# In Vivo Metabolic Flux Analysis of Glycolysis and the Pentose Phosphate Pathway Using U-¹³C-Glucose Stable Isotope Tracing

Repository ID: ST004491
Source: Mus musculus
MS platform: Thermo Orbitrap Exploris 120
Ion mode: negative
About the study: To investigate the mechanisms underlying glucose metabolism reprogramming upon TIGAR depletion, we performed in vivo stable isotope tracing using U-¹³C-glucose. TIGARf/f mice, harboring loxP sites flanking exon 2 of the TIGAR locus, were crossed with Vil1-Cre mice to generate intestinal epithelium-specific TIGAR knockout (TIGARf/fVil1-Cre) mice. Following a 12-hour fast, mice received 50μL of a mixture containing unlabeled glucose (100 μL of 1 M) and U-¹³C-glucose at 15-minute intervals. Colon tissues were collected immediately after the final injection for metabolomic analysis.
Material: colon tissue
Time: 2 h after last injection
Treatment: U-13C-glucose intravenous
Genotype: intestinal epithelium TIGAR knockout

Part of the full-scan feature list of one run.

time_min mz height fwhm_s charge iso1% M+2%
5.21 404.007 4.5e5 4 1 19 -
5.21 179.046 3.7e5 3 - - -
5.21 572.232 3.6e5 3 - - -
5.21 669.134 3.5e5 2 1 26 -
5.21 76.520 3.2e5 3 - - -
5.21 87.009 2.1e6 4 1 8 -
5.21 310.090 1.4e6 2 - - -
5.21 201.025 1.1e6 1 - - -
5.21 160.007 9.5e5 3 - - -
5.21 128.035 8.8e5 3 1 13 -
5.21 366.997 4.8e5 4 - - -
5.21 270.082 3.9e5 3 - - -
5.21 286.987 3.5e5 4 - - -
5.21 165.040 3.1e5 4 - - -
5.21 203.082 2.6e5 4 - - -
5.22 203.087 1.1e6 3 - - -
5.22 658.156 4.5e5 2 - - -
5.22 290.034 2.5e5 3 - - -
5.22 709.059 3.8e5 3 - - -
5.22 363.000 3.6e5 3 - - -
5.23 202.079 1.8e6 4 - - -
5.23 129.019 1.5e6 5 - - -
5.23 72.571 6.1e5 3 - - -
5.23 675.122 6.0e5 3 1 37 -
5.23 323.996 3.2e5 3 - - -
5.23 535.152 2.7e5 2 - - -
5.23 614.135 1.5e6 2 1 27 12
5.23 147.030 1.2e6 6 - - -
5.23 349.066 1.1e6 3 - - -
5.23 351.072 7.9e5 3 1 29 -
5.23 347.053 7.6e5 3 - - -
5.23 350.069 7.2e5 3 - - -
5.23 290.073 2.3e5 3 - - -
5.24 201.026 1.4e6 5 - - -
5.24 161.046 1.2e6 2 1 9 -
5.24 538.083 6.6e5 2 1 21 -
5.24 85.029 6.1e5 4 - - -
5.24 665.140 5.9e5 2 1 37 28
5.24 443.987 5.1e5 2 - - -
5.24 326.991 3.7e5 4 - - -
5.24 99.045 3.7e5 2 - - -
5.24 698.135 2.5e5 2 1 34 -
5.24 750.036 2.4e5 2 - - -
5.24 691.096 2.4e5 3 - - -
5.24 462.994 8.0e5 3 - - -
5.24 418.002 7.5e5 2 1 17 8
5.24 710.057 5.8e5 3 1 47 -
5.25 134.047 7.4e5 9 - - -
5.25 191.984 6.6e5 3 - - -
5.25 413.081 3.5e5 5 1 26 -
5.25 715.101 2.4e5 2 - - -
5.25 216.854 9.0e5 14 - - -
5.25 461.997 6.1e5 3 - - -
5.25 298.024 5.5e5 10 - - -
5.25 428.059 5.3e5 3 1 18 -
5.25 335.065 3.6e5 4 1 23 -
5.25 424.033 2.5e5 4 - - -
5.25 176.895 2.3e5 3 - - -
5.25 195.906 5.1e5 4 1 14 -
5.25 168.989 5.0e5 8 - - -
5.25 272.883 2.9e5 2 - - -
5.25 231.099 2.5e5 2 - - -
5.26 304.079 9.3e5 6 1 14 -
5.26 245.971 3.1e5 2 - - -
5.28 191.984 7.1e5 4 - - -
5.28 197.895 4.2e5 1 - - -
5.28 562.036 2.4e5 2 - - -
5.28 425.081 6.1e5 2 1 21 9
5.28 335.075 3.6e5 2 - - -
5.28 1009.165 3.0e5 3 - - -
5.28 684.084 2.8e5 2 1 37 -
5.28 595.974 2.4e5 2 - - -
5.29 719.020 5.0e5 2 1 36 13
5.29 180.900 4.7e5 1 - - -
5.29 969.186 2.9e5 4 1 42 34
5.29 596.971 2.5e5 3 - - -
5.29 808.119 1.0e6 3 1 31 15
5.29 73.567 4.8e5 2 - - -
5.29 667.119 4.2e5 3 1 37 -
5.30 545.071 8.2e5 3 - - -
5.30 71.014 6.7e5 8 - - -
5.30 338.989 6.0e5 11 - - -
5.30 544.067 6.0e5 3 - - -
5.30 993.656 2.4e5 2 2 144 -
5.30 133.014 9.3e5 1 - - -
5.30 652.046 3.1e5 3 1 22 -
5.30 227.924 2.6e5 2 - - -
5.30 194.900 1.3e6 2 - - -
5.30 180.900 7.1e5 2 - - -
5.30 796.077 4.7e5 2 1 32 -
5.30 208.916 4.6e5 4 - - -
5.30 253.050 3.9e5 2 - - -
5.30 289.888 3.7e5 2 - - -
5.30 943.005 2.9e5 2 1 34 -
5.31 264.934 2.1e6 2 - - -
5.31 282.945 1.7e6 2 - - -
5.31 211.911 1.0e6 3 - - -
5.31 225.062 1.0e6 3 - - -
5.31 190.952 9.8e5 2 - - -
5.31 179.884 9.1e5 3 1 11 -
5.31 866.074 6.9e5 3 1 61 43
5.31 198.893 6.6e5 2 - - -
5.31 222.978 4.3e5 2 - - -
5.31 115.921 3.2e5 1 - - -
5.31 212.909 2.8e5 2 - - -
5.31 442.069 2.6e5 2 - - -
5.31 330.077 2.4e5 2 - - -
5.31 147.030 1.7e6 5 1 9 -
5.31 195.051 1.6e6 3 1 8 -
5.31 188.963 1.3e6 3 - - -
5.31 261.987 9.5e5 3 - - -
5.31 218.067 8.5e5 2 - - -
5.31 101.024 6.4e5 4 - - -
5.31 809.155 5.8e5 2 1 54 35
5.31 865.074 5.2e5 2 - - -
5.31 184.971 5.0e5 1 - - -
5.31 314.956 4.8e5 2 - - -
5.31 176.890 4.7e5 2 - - -
5.31 139.981 4.5e5 1 - - -
5.31 175.025 3.3e5 2 - - -
5.31 113.015 3.1e5 4 - - -
5.31 270.877 2.9e5 2 - - -
5.31 341.999 2.9e5 8 - - -
5.31 831.138 2.8e5 2 1 53 -
5.31 219.070 2.8e5 2 - - -
5.31 342.911 2.6e5 2 - - -
5.31 200.056 2.3e5 2 - - -
5.31 266.940 2.3e5 2 - - -
5.32 281.984 8.1e5 2 - - -
5.32 227.961 7.3e5 2 - - -
5.32 131.045 6.0e5 1 - - -
5.32 99.009 5.4e5 4 - - -
5.32 290.034 4.4e5 4 - - -
5.32 201.981 4.1e5 2 - - -
5.32 263.982 4.0e5 3 - - -
5.32 446.142 3.8e5 5 - - -
5.32 371.999 2.9e5 1 - - -
5.32 382.870 2.3e5 1 - - -
5.32 349.019 2.2e6 2 1 32 41
5.32 350.017 2.0e6 2 1 30 22
5.32 132.030 1.8e6 1 - - -
5.32 87.009 1.8e6 3 - - -
5.32 165.960 1.4e6 2 1 22 -
5.32 314.019 1.4e6 5 - - -
5.32 315.081 7.4e5 2 - - -
5.32 243.976 7.4e5 3 1 20 -
5.32 99.926 5.4e5 2 - - -
5.32 168.028 4.6e5 3 - - -
5.32 83.014 4.1e5 4 - - -
5.32 244.974 3.4e5 2 - - -
5.32 316.084 3.3e5 1 - - -
5.32 181.976 2.9e5 2 - - -
5.32 96.970 2.9e5 3 - - -
5.32 135.030 2.8e5 7 - - -
5.32 221.077 2.7e5 2 - - -
5.33 245.971 2.1e6 2 1 20 8
5.33 129.019 1.7e6 5 1 11 -
5.33 580.122 1.4e6 3 1 36 -
5.33 262.985 1.4e6 2 - - -
5.33 184.971 7.7e5 1 - - -
5.33 165.040 6.3e5 3 - - -
5.33 173.009 6.2e5 5 - - -
5.33 139.981 5.5e5 2 - - -
5.33 105.066 5.2e5 1 - - -
5.33 215.961 3.9e5 2 - - -
5.33 74.025 3.4e5 3 - - -
5.33 246.971 3.1e5 2 - - -
5.33 194.030 2.9e5 4 - - -
5.33 133.014 1.4e6 4 - - -
5.33 201.071 1.3e6 3 - - -
5.33 442.073 7.9e5 2 - - -
5.33 476.011 6.7e5 2 - - -
5.33 363.038 6.2e5 3 - - -
5.33 578.124 3.8e5 3 - - -
5.33 408.976 3.7e5 3 - - -
5.33 277.052 3.0e5 1 - - -
5.33 407.013 3.0e5 3 - - -
5.34 241.012 1.1e6 3 - - -
5.34 279.058 1.1e6 2 - - -
5.34 134.037 8.4e5 1 - - -
5.34 936.147 7.7e5 2 - - -
5.34 203.082 6.8e5 3 - - -
5.34 620.101 6.4e5 3 - - -
5.34 273.342 4.6e5 3 - - -
5.34 272.732 2.9e5 2 - - -
5.34 293.179 2.7e5 4 - - -
5.34 735.177 2.7e5 2 - - -
5.34 362.041 2.6e5 2 - - -
5.34 262.990 2.5e5 2 - - -
5.34 606.758 2.3e5 4 - - -
5.34 477.008 1.6e6 2 - - -
5.34 112.052 1.2e6 16 - - -
5.34 276.046 8.5e5 3 - - -
5.34 541.118 7.4e5 2 - - -
5.34 92.034 3.7e5 15 - - -
5.34 89.024 1.5e6 2 - - -
5.34 569.065 1.3e6 2 - - -
5.34 336.001 9.4e5 4 1 37 -
5.34 112.012 8.7e5 5 - - -
5.34 426.987 8.5e5 3 - - -
5.34 78.958 8.1e5 3 - - -
5.34 307.115 7.0e5 2 - - -
5.34 751.055 5.6e5 2 - - -
5.34 585.040 5.0e5 2 - - -
5.34 843.110 5.0e5 2 - - -
5.34 715.994 3.8e5 2 - - -
5.34 336.999 3.6e5 2 - - -
5.34 625.060 3.6e5 2 - - -
5.34 98.949 3.5e5 6 - - -
5.34 134.018 3.4e5 6 - - -
5.34 336.007 3.1e5 2 - - -
5.34 609.048 3.0e5 2 - - -
5.34 296.008 2.5e5 9 - - -
5.35 75.009 1.2e6 4 - - -
5.35 878.046 8.1e5 2 - - -
5.35 335.003 6.6e5 3 - - -
5.35 207.015 3.9e5 1 - - -
5.35 115.004 1.9e6 2 - - -
5.35 737.039 6.5e5 1 1 56 -
5.35 461.995 6.5e5 2 - - -
5.35 736.041 4.5e5 2 - - -
5.35 336.942 2.7e5 1 - - -
5.36 179.056 8.4e5 30 - - -
5.36 270.877 4.6e5 2 - - -
5.36 135.040 3.7e5 2 - - -
5.36 450.941 3.5e5 2 - - -
5.36 608.150 3.3e5 4 - - -
5.36 444.031 2.6e5 1 - - -
5.36 288.888 1.7e6 6 1 17 -
5.36 462.993 1.2e6 2 - - -
5.36 125.965 1.2e6 1 - - -
5.36 158.939 1.1e6 9 - - -
5.36 114.020 5.3e5 4 - - -
5.36 428.058 5.1e5 2 - - -
5.36 321.991 4.7e5 2 - - -
5.36 161.046 2.4e5 2 - - -
5.36 543.133 2.4e5 2 - - -
5.37 115.004 2.1e6 2 1 17 -
5.37 134.037 1.5e6 3 - - -
5.37 115.921 1.5e6 1 - - -
5.37 269.088 3.3e5 1 - - -
5.37 116.921 2.3e5 2 - - -
5.37 320.987 1.1e6 3 - - -
5.37 249.966 9.3e5 5 1 18 -
5.37 231.956 7.0e5 2 1 25 -
5.37 168.989 5.3e5 9 - - -
5.37 84.939 4.5e5 2 - - -
5.37 325.991 2.7e5 3 - - -
5.37 227.961 2.6e5 2 - - -
5.38 321.985 1.5e6 3 1 31 16
5.38 143.976 1.2e6 3 - - -
5.38 231.062 8.5e5 2 1 14 -
5.38 133.015 6.2e5 2 - - -
5.38 322.983 5.0e5 3 - - -
5.38 287.050 3.9e5 2 - - -
5.38 343.967 3.0e5 3 - - -
5.38 510.942 2.5e5 2 - - -
5.38 134.895 6.3e5 2 - - -
5.38 406.002 3.7e5 3 - - -
5.38 342.969 2.8e5 3 - - -
5.39 272.883 5.0e5 6 - - -
5.39 228.945 3.3e5 4 - - -
5.40 243.062 3.9e5 2 1 16 -
5.40 176.895 2.7e5 8 - - -
5.40 158.939 6.4e5 1 - - -
5.40 200.056 3.6e5 1 - - -
5.40 265.083 3.4e5 2 - - -
5.40 224.924 2.5e5 4 1 26 32
5.41 117.929 4.8e5 3 - - -
5.42 200.056 5.2e5 2 1 19 11
5.43 112.052 9.2e5 1 - - -
5.44 191.020 7.2e5 3 - - -
5.44 647.065 4.9e5 2 1 23 10
5.44 439.967 3.8e5 3 1 8 -
5.44 401.006 2.7e5 2 1 13 -
5.44 188.056 9.1e5 2 1 15 10
5.44 168.989 4.5e5 4 - - -
5.44 287.982 4.0e5 2 1 15 -
5.44 253.050 3.5e5 2 1 20 -
5.44 345.010 3.1e5 3 1 11 -
5.44 438.969 2.6e5 3 - - -
5.45 112.052 9.5e5 2 - - -
5.45 333.059 3.0e5 2 - - -
5.46 191.984 6.8e5 6 - - -
5.46 156.030 3.3e5 1 - - -
5.46 239.034 3.0e5 3 1 13 -
5.47 117.929 5.9e5 4 - - -
5.48 88.040 2.1e6 2 - - -
5.48 156.030 8.8e5 2 1 2 8
5.48 115.004 7.9e5 3 - - -
5.48 177.051 7.7e5 2 - - -
5.48 178.054 4.4e5 1 - - -
5.48 112.040 3.1e5 2 - - -
5.48 274.966 2.8e5 2 - - -
5.48 141.017 7.1e5 2 1 6 -
5.49 146.046 2.5e5 4 - - -
5.49 88.040 1.4e6 1 - - -
5.49 89.024 9.8e5 2 - - -
5.49 160.062 5.1e5 1 - - -
5.50 141.017 8.9e5 2 - - -
5.50 240.871 2.5e5 9 - - -
5.50 235.979 2.5e5 9 - - -
5.50 382.100 2.7e5 2 1 32 13
5.51 195.906 9.1e5 11 - - -
5.51 160.062 3.8e5 2 - - -
5.51 176.895 3.1e5 2 - - -
5.51 190.986 2.8e5 20 - - -
5.51 236.971 1.6e6 8 - - -
5.51 191.984 7.2e5 2 - - -
5.51 217.003 4.2e5 20 - - -
5.51 114.934 3.2e5 4 - - -
5.52 117.929 7.4e5 3 - - -
5.52 192.911 3.2e5 11 - - -
5.52 141.017 8.6e5 4 - - -
5.52 73.029 3.1e5 3 - - -
5.53 200.950 4.7e5 1 - - -
5.53 134.895 8.0e5 5 - - -
5.53 168.989 4.5e5 2 - - -
5.53 146.018 3.1e5 2 - - -
5.53 136.892 2.7e5 5 - - -
5.53 96.970 2.6e5 2 - - -
5.54 102.028 4.4e5 2 - - -
5.54 197.895 2.7e5 1 - - -
5.54 145.014 1.4e6 2 - - -
5.55 391.033 1.7e6 3 1 13 -
5.55 409.043 1.1e6 3 1 17 -
5.55 258.039 8.1e5 2 - - -
5.55 390.036 4.7e5 2 1 22 50
5.55 287.945 4.2e5 3 1 13 -
5.55 628.056 3.7e5 3 1 48 29
5.55 662.992 3.0e5 3 1 43 30
5.55 408.047 2.8e5 2 - - -
5.55 363.033 2.6e5 2 - - -
5.55 634.534 2.6e5 2 2 61 -
5.55 212.963 2.5e5 2 - - -
5.55 74.033 1.9e6 1 1 7 -
5.55 348.909 1.6e6 2 1 15 7
5.55 234.911 1.2e6 2 - - -
5.55 197.895 1.1e6 2 1 15 -
5.55 366.966 7.6e5 2 1 22 -
5.55 706.000 6.3e5 2 1 42 35
5.55 194.900 6.1e5 2 - - -
5.55 193.026 3.1e5 2 - - -
5.55 351.919 2.4e5 2 - - -
5.55 252.921 2.4e5 2 - - -
5.56 202.079 1.9e6 3 1 16 -
5.56 203.087 1.1e6 3 - - -
5.56 111.020 5.7e5 2 - - -
5.56 250.973 5.4e5 2 - - -
5.56 302.534 5.2e5 2 1 28 -
5.56 198.893 3.0e5 3 - - -
5.56 402.987 2.5e5 2 - - -
5.56 369.976 2.4e5 2 - - -
5.56 661.994 2.4e5 3 - - -
5.56 401.025 1.7e6 2 1 15 10
5.56 172.001 1.4e6 1 - - -
5.56 211.001 1.2e6 2 1 8 -
5.56 180.900 1.2e6 2 - - -
5.56 201.071 7.6e5 3 1 18 14
5.56 179.884 3.4e5 3 - - -
5.56 87.009 3.4e5 5 - - -
5.56 303.049 3.2e5 1 - - -
5.56 286.947 2.6e5 3 - - -
5.56 954.120 2.5e5 2 - - -
5.56 459.031 2.3e5 2 - - -
5.57 179.892 1.1e6 2 - - -
5.57 100.012 4.7e5 2 - - -
5.57 522.064 4.0e5 2 - - -
5.57 404.035 3.4e5 2 - - -
5.57 348.037 3.3e5 3 - - -
5.57 253.050 2.7e5 3 - - -
5.57 955.125 2.4e5 1 - - -
5.57 194.906 1.4e6 1 - - -
5.57 111.009 1.1e6 2 - - -
5.57 216.945 1.1e6 2 1 19 10
5.57 75.036 6.1e5 2 - - -
5.57 577.059 5.8e5 2 1 28 -
5.57 400.971 2.4e5 2 - - -
5.58 344.014 2.0e6 2 1 10 -
5.58 399.010 6.0e5 2 1 26 11
5.58 314.019 5.6e5 2 - - -
5.58 364.950 3.4e5 2 - - -
5.58 402.020 3.0e5 2 - - -
5.58 164.905 2.6e5 3 - - -
5.58 235.979 2.6e5 10 - - -
5.58 695.087 2.0e6 2 1 30 12
5.58 179.892 1.3e6 2 - - -
5.58 350.050 9.5e5 2 - - -
5.58 158.939 9.1e5 15 - - -
5.58 269.916 8.4e5 3 - - -
5.58 192.900 8.3e5 3 1 10 -
5.58 351.053 6.1e5 2 - - -
5.58 197.903 3.7e5 3 - - -
5.58 517.038 1.9e6 2 1 26 11
5.58 352.057 6.4e5 2 1 25 -
5.58 248.957 4.6e5 2 - - -
5.58 195.992 3.6e5 2 - - -
5.58 220.895 3.3e5 3 - - -
5.58 345.009 2.9e5 2 - - -
5.58 181.900 2.6e5 2 - - -
